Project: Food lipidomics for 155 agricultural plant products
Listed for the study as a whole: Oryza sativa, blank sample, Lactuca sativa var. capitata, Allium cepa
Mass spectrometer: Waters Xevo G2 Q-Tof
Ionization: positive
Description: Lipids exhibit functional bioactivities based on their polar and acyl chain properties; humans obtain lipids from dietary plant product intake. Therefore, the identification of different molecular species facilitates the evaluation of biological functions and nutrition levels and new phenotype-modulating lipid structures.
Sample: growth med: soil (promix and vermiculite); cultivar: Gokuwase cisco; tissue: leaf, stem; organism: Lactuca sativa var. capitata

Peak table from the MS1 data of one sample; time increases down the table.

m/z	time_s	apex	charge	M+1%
149.9310	812	1.0e3	-	-
190.9523	812	4.2e2	-	-
170.1312	812	3.9e2	-	-
147.9349	812	6.3e2	-	-
170.1246	813	3.9e2	-	-
197.0053	813	4.7e2	-	-
147.9318	813	9.8e2	-	-
171.1505	814	4.3e2	-	-
145.9878	815	3.2e2	-	-
188.9582	816	8.0e2	-	-
197.0056	816	3.4e2	-	-
129.1045	817	4.7e2	-	-
147.9279	817	6.3e2	-	-
171.1552	818	7.4e2	-	-
103.9550	818	4.0e2	-	-
145.9871	818	3.2e2	-	-
155.9747	818	2.9e2	-	-
105.9537	820	4.3e2	-	-
182.9829	822	2.9e2	-	-
170.1282	823	5.0e2	-	-
155.9747	823	4.2e2	-	-
171.1506	826	3.0e2	-	-
149.9325	826	8.1e2	-	-
197.0002	826	3.0e2	-	-
149.9285	828	5.8e2	-	-
147.9320	828	9.9e2	-	-
103.9564	828	4.3e2	-	-
171.1485	828	4.2e2	-	-
182.9858	828	3.2e2	-	-
190.9589	829	9.8e2	-	-
182.9839	830	3.5e2	-	-
171.1493	831	4.5e2	-	-
170.1316	831	4.6e2	-	-
197.0012	831	4.3e2	-	-
196.9958	834	4.1e2	-	-
149.9303	834	7.9e2	-	-
170.1259	834	7.2e2	-	-
103.9548	834	3.5e2	-	-
146.9798	836	1.2e3	-	-
170.1326	836	3.6e2	-	-
149.0236	836	4.4e2	-	-
103.9530	838	3.7e2	-	-
105.9519	838	3.1e2	-	-
235.1674	840	6.2e2	-	-
149.0231	841	3.0e2	-	-
197.0011	841	3.0e2	-	-
188.9582	841	1.0e3	-	-
171.1522	842	6.6e2	-	-
103.9559	842	3.5e2	-	-
146.9771	842	7.5e2	-	-
258.1193	842	3.1e2	-	-
197.0055	844	6.2e2	-	-
155.9734	844	3.5e2	-	-
190.9567	845	6.8e2	-	-
149.9341	845	6.5e2	-	-
188.2023	845	3.0e2	-	-
196.9961	847	3.6e2	-	-
149.9320	848	5.7e2	-	-
170.1311	848	3.0e2	-	-
188.9579	849	8.5e2	-	-
190.9578	850	5.9e2	-	-
170.1262	850	4.4e2	-	-
149.9313	851	8.3e2	-	-
169.1225	851	3.2e2	-	-
171.1481	852	5.1e2	-	-
177.0555	855	3.5e2	-	-
190.9567	855	7.8e2	-	-
197.0023	855	4.8e2	-	-
147.9330	856	6.1e2	-	-
149.9334	856	6.3e2	-	-
155.9671	857	3.0e2	-	-
182.9804	860	5.5e2	-	-
149.9303	861	7.0e2	-	-
196.9988	861	4.0e2	-	-
149.9272	861	6.2e2	-	-
146.9751	861	3.9e2	-	-
146.9808	862	7.1e2	-	-
147.9305	863	9.5e2	-	-
170.1252	864	3.7e2	-	-
197.0014	864	4.4e2	-	-
149.9285	865	7.1e2	-	-
155.9746	865	3.2e2	-	-
188.9595	865	6.2e2	-	-
147.9208	866	4.9e2	-	-
149.0252	866	3.9e2	-	-
170.1283	866	3.5e2	-	-
171.1462	866	3.7e2	-	-
146.9774	866	7.4e2	-	-
106.9034	868	2.9e2	-	-
